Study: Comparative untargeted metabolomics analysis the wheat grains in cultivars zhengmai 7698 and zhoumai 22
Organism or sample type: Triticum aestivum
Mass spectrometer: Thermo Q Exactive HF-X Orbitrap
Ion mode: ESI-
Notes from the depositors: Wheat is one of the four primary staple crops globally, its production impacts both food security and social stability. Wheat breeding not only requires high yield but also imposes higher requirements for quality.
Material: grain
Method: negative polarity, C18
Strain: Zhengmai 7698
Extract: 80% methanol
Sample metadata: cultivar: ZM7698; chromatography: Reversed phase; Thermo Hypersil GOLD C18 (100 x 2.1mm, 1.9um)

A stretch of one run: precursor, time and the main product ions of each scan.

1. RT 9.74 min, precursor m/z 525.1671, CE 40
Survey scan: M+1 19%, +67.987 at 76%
112.984 | 100.0
132.142 | 11.2
170.215 | 11.5
180.974 | 11.7
253.221 | 40.9
300.982 | 95.8
321.206 | 61.6
509.968 | 11.8

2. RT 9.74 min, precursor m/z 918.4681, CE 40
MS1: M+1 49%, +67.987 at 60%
159.201 | 12.7
215.008 | 67.3
215.034 | 100.0
300.986 | 47.2
560.253 | 14.2

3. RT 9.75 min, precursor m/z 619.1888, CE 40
112.985 | 28.7
139.914 | 14.7
152.996 | 22.4
190.769 | 11.5
255.236 | 55.3
279.232 | 25.2
300.982 | 100.0
451.026 | 16.1
483.277 | 64.1

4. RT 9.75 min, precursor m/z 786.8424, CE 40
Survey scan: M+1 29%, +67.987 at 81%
61.968 | 12.9
78.959 | 14.3
209.227 | 13.1
265.229 | 14.5
300.990 | 100.0
410.695 | 13.5
564.077 | 14.1
623.318 | 14.1
710.744 | 16.6

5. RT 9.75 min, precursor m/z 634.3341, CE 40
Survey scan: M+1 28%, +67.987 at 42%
112.985 | 19.9
172.891 | 18.7
212.820 | 17.6
229.967 | 14.4
300.978 | 100.0
367.798 | 16.7

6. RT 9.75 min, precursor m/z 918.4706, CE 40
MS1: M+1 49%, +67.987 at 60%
96.889 | 5.3
159.944 | 6.0
214.059 | 100.0
300.980 | 22.9
322.813 | 5.8
774.778 | 7.8

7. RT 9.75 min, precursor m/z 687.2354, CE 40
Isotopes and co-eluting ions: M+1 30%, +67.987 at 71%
65.067 | 22.0
104.974 | 21.7
112.986 | 33.4
152.997 | 46.4
217.245 | 24.2
255.236 | 91.6
278.136 | 23.4
279.235 | 42.7
300.976 | 100.0
301.018 | 56.1
328.341 | 28.2
483.281 | 76.7
524.535 | 25.2
611.875 | 24.0

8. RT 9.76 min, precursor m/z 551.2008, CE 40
78.958 | 9.9
152.995 | 27.3
255.233 | 83.6
279.233 | 15.3
301.007 | 4.6
415.226 | 8.1
483.274 | 100.0

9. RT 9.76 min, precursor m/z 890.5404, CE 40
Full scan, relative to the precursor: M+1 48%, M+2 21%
83.094 | 22.2
127.129 | 22.7
293.216 | 32.9
300.971 | 100.0
301.015 | 67.1
430.202 | 28.0
710.701 | 45.6

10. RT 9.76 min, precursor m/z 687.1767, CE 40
152.996 | 13.9
159.159 | 10.4
176.848 | 9.6
214.198 | 35.5
214.224 | 100.0
255.236 | 33.8
279.237 | 9.9
300.987 | 35.5
351.376 | 9.3
438.747 | 9.2
483.273 | 46.8
551.258 | 11.3
645.027 | 8.9

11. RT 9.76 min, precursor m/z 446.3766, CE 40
146.960 | 30.9
163.076 | 40.9
174.955 | 65.3
242.943 | 33.5
300.963 | 4.9
301.005 | 11.1
446.374 | 100.0

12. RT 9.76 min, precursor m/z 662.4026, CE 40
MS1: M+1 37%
65.981 | 24.7
78.959 | 27.1
93.009 | 24.4
131.174 | 25.7
149.833 | 24.4
218.887 | 21.9
279.235 | 58.8
300.994 | 100.0
310.678 | 24.5
354.157 | 23.4

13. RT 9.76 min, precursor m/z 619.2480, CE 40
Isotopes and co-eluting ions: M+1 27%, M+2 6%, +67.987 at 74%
54.984 | 7.6
78.958 | 9.5
112.972 | 6.8
112.985 | 23.8
152.997 | 31.3
158.890 | 8.9
221.264 | 7.9
255.233 | 67.5
279.236 | 25.1
300.963 | 17.2
301.005 | 40.6
314.891 | 8.4
415.228 | 10.4
483.274 | 100.0

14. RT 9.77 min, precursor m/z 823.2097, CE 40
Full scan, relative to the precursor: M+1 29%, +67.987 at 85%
211.017 | 15.1
300.962 | 30.4
301.003 | 100.0
506.939 | 15.1
711.453 | 33.4
788.755 | 15.4

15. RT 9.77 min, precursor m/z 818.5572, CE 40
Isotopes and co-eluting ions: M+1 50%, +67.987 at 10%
256.103 | 21.7
300.974 | 100.0
301.016 | 44.5
683.810 | 21.3
711.677 | 37.0
811.354 | 22.7

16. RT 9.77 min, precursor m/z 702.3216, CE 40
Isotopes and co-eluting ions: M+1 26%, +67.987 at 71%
54.035 | 10.1
74.994 | 10.5
112.985 | 22.7
120.090 | 12.2
177.972 | 11.4
300.996 | 100.0
321.986 | 10.7
384.015 | 11.5
437.198 | 11.8
603.845 | 11.3
627.166 | 12.7

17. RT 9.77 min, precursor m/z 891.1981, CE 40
125.142 | 17.5
229.024 | 19.3
249.234 | 21.1
300.976 | 100.0
301.017 | 31.2
495.207 | 19.4
711.749 | 39.3
732.598 | 22.2

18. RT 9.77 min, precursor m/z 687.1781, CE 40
112.986 | 14.8
152.997 | 31.0
198.829 | 15.6
255.234 | 74.8
279.236 | 48.1
300.980 | 50.2
301.037 | 22.4
310.958 | 15.2
483.275 | 100.0

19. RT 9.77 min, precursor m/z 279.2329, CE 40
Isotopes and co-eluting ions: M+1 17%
213.769 | 1.7
238.997 | 0.7
261.226 | 0.5
279.233 | 100.0

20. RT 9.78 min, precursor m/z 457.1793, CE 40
91.092 | 12.1
107.050 | 12.4
109.066 | 37.2
112.986 | 76.5
139.041 | 13.4
151.041 | 17.5
174.957 | 15.6
180.974 | 11.3
253.217 | 68.0
292.144 | 11.1
300.980 | 51.0
321.205 | 100.0

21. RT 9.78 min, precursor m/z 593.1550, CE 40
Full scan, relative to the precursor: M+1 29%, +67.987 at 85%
53.966 | 11.6
68.895 | 10.5
109.025 | 9.6
112.984 | 100.0
180.974 | 13.7
202.221 | 10.9
205.094 | 12.7
226.122 | 13.3
227.130 | 10.6
248.962 | 18.1
253.221 | 41.9
300.980 | 74.8
321.204 | 51.0

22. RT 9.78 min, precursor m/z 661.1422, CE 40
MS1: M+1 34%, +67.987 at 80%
55.921 | 12.1
112.985 | 17.9
159.154 | 15.0
187.196 | 14.1
246.283 | 14.8
280.239 | 15.0
300.975 | 100.0
301.017 | 34.8
527.774 | 14.5

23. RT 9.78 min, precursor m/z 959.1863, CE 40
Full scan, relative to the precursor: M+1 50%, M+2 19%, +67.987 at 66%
284.841 | 27.2
300.966 | 54.1
301.007 | 100.0
759.844 | 28.7
762.766 | 27.6

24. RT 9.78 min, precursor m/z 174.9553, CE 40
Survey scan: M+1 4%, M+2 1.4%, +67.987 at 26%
118.965 | 29.9
146.960 | 100.0
160.976 | 5.4
174.955 | 17.4

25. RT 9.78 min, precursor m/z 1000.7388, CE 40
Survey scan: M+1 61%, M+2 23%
78.958 | 14.6
152.996 | 4.3
216.168 | 32.6
279.233 | 100.0
300.973 | 8.0
301.009 | 7.2
583.935 | 4.4
655.654 | 4.4
860.869 | 4.7
1000.736 | 63.2

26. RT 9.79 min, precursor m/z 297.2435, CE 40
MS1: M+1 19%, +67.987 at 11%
59.074 | 1.8
92.928 | 4.7
116.986 | 2.1
132.981 | 5.9
140.136 | 1.9
149.009 | 17.7
160.977 | 8.0
178.994 | 2.4
196.780 | 2.2
228.992 | 5.4
251.238 | 20.2
256.986 | 6.3
264.988 | 7.7
276.990 | 4.3
279.236 | 2.5
281.019 | 5.3
297.243 | 100.0

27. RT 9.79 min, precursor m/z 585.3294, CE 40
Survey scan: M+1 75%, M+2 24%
74.990 | 7.9
143.052 | 4.0
146.962 | 4.7
159.084 | 100.0
161.065 | 4.2
242.946 | 4.4
300.964 | 5.3
301.004 | 18.4

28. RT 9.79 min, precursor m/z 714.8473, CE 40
78.958 | 34.1
152.995 | 37.2
255.233 | 100.0
279.233 | 10.0
300.973 | 5.4

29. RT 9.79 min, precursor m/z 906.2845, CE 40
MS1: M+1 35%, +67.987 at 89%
148.032 | 6.0
201.988 | 5.4
213.841 | 6.7
213.862 | 100.0
300.983 | 21.8
540.687 | 5.5
815.399 | 6.3

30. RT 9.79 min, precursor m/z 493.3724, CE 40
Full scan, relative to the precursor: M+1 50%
56.066 | 2.7
78.959 | 4.5
112.985 | 7.9
174.958 | 4.1
191.214 | 2.9
213.816 | 6.9
213.851 | 20.6
213.892 | 6.6
213.921 | 3.6
288.940 | 3.4
300.988 | 11.7
351.202 | 5.3
365.217 | 4.7
373.169 | 3.2
374.449 | 3.3
414.204 | 3.2
452.431 | 3.0
493.372 | 100.0

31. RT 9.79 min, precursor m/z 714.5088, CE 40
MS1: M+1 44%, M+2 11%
78.958 | 30.2
152.995 | 38.3
213.998 | 5.2
214.024 | 13.9
255.233 | 100.0
279.233 | 9.8
714.509 | 54.9

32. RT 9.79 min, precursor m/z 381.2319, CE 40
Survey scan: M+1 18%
79.956 | 4.7
96.959 | 39.5
122.976 | 1.7
174.957 | 1.9
255.233 | 2.8
300.993 | 3.8
335.333 | 10.5
381.232 | 100.0

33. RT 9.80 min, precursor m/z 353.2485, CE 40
79.957 | 13.6
88.039 | 47.9
96.960 | 47.5
120.963 | 29.7
148.957 | 82.3
150.025 | 9.8
215.919 | 100.0
216.944 | 48.4
228.991 | 12.2
264.992 | 12.6
279.178 | 12.4
300.984 | 32.1
309.284 | 12.4
332.994 | 21.2
337.217 | 59.6

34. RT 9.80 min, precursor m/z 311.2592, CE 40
118.965 | 7.8
146.960 | 54.6
149.096 | 6.7
174.955 | 100.0
242.943 | 7.6
267.269 | 4.9
311.259 | 50.2

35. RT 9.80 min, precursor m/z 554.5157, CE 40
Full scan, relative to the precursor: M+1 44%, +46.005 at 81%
83.952 | 1.7
136.103 | 1.5
225.223 | 4.7
237.223 | 3.9
254.249 | 9.4
255.233 | 19.7
267.233 | 18.4
268.267 | 3.0
269.249 | 5.1
280.264 | 7.7
296.259 | 16.0
296.289 | 1.7
298.275 | 20.0
300.983 | 3.2
310.275 | 16.5
486.284 | 3.3
494.325 | 2.4
518.495 | 2.3
522.485 | 3.0
554.515 | 100.0

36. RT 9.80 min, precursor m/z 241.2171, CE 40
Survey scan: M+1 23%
104.953 | 2.3
110.975 | 0.9
154.994 | 0.6
214.766 | 1.6
225.025 | 2.5
241.217 | 100.0

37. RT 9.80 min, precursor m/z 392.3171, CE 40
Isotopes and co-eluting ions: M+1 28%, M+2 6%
130.086 | 94.0
214.270 | 4.0
392.317 | 100.0

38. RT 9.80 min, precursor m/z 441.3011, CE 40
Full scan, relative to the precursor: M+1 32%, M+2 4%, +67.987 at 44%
107.049 | 15.6
109.065 | 24.0
146.962 | 3.3
174.955 | 5.6
216.107 | 9.8
271.208 | 5.5
287.242 | 2.9
289.254 | 8.1
304.920 | 4.2
369.287 | 4.6
379.301 | 5.0
382.288 | 9.2
397.311 | 71.9
441.301 | 100.0

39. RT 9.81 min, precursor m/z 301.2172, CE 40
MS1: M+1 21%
54.945 | 0.5
83.986 | 0.5
100.938 | 0.6
136.932 | 1.2
164.926 | 3.3
197.004 | 0.9
240.993 | 1.8
268.969 | 0.6
281.008 | 1.4
284.998 | 1.8
301.217 | 100.0

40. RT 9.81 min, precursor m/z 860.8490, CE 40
73.967 | 20.9
78.959 | 80.9
96.969 | 26.2
140.113 | 22.7
241.015 | 43.4
279.236 | 34.5
280.239 | 31.5
281.251 | 49.8
282.256 | 34.7
300.967 | 54.0
301.009 | 100.0
710.291 | 37.1
714.191 | 25.3

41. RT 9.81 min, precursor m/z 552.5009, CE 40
78.959 | 8.8
152.995 | 21.3
225.225 | 7.9
255.233 | 30.1
256.236 | 50.3
301.002 | 5.1
483.279 | 4.6
484.277 | 100.0
552.501 | 67.1

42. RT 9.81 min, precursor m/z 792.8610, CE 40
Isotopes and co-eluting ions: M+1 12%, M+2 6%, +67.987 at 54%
112.985 | 71.0
161.162 | 49.3
289.328 | 52.4
300.975 | 74.0
301.013 | 100.0
497.671 | 54.5
570.870 | 50.4

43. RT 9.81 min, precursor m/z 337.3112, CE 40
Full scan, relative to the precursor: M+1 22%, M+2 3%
96.959 | 4.0
132.979 | 0.8
215.088 | 4.3
225.226 | 1.2
291.273 | 0.6
293.288 | 0.7
300.974 | 0.8
316.985 | 0.6
337.312 | 100.0

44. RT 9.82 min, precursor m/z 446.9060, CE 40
146.960 | 34.1
163.076 | 100.0
174.955 | 75.1
225.007 | 8.7
242.943 | 33.3
300.973 | 5.6
310.936 | 4.7

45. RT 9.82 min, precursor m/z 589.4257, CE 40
112.985 | 100.0
180.972 | 17.9
248.961 | 54.1
316.948 | 25.9
589.427 | 12.3

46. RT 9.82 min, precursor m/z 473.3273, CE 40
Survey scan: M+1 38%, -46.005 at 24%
69.033 | 2.2
109.065 | 31.2
216.149 | 9.6
300.983 | 2.8
357.315 | 17.3
385.347 | 8.2
411.327 | 10.8
429.337 | 40.4
473.329 | 100.0

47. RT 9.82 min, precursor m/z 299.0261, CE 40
59.013 | 3.3
79.957 | 4.4
98.955 | 2.5
149.010 | 3.7
150.988 | 23.7
152.969 | 4.2
208.976 | 7.0
217.932 | 10.1
253.221 | 6.7
253.253 | 7.6
255.233 | 50.7
266.964 | 17.0
268.947 | 3.0
269.249 | 8.0
278.989 | 4.3
282.995 | 58.7
299.026 | 100.0

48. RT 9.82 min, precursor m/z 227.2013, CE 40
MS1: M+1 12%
78.958 | 6.5
86.993 | 3.0
92.995 | 2.5
102.989 | 5.0
114.988 | 7.4
130.983 | 31.3
142.993 | 4.7
152.995 | 19.7
158.978 | 41.9
163.000 | 3.1
178.994 | 4.4
181.073 | 2.1
187.000 | 2.2
206.989 | 2.7
210.973 | 7.3
227.201 | 100.0

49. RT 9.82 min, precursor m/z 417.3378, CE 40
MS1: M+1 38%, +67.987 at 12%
62.989 | 1.4
65.024 | 1.5
108.021 | 11.7
136.017 | 1.7
152.995 | 5.5
154.999 | 2.2
196.808 | 1.5
196.903 | 1.8
279.233 | 9.2
280.236 | 8.7
281.240 | 23.6
300.986 | 9.6
352.118 | 1.3
376.990 | 1.7
389.343 | 19.8
417.338 | 100.0

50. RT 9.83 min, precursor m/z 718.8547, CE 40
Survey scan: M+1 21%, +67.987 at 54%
78.959 | 21.5
153.947 | 20.9
153.962 | 20.2
162.892 | 20.3
174.957 | 32.0
184.011 | 21.6
255.236 | 43.3
256.237 | 24.8
257.243 | 35.2
300.965 | 56.0
301.008 | 100.0
710.603 | 32.9

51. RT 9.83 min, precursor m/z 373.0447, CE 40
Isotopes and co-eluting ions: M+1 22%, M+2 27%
89.043 | 4.2
91.021 | 4.7
146.962 | 9.9
150.990 | 7.3
159.047 | 5.0
174.957 | 11.0
208.976 | 36.3
214.896 | 5.2
214.969 | 19.1
215.009 | 11.7
225.008 | 56.1
236.950 | 9.4
249.000 | 5.2
266.967 | 6.5
282.999 | 8.2
300.986 | 7.4
304.916 | 7.8
340.987 | 6.1
357.014 | 100.0
358.997 | 13.5
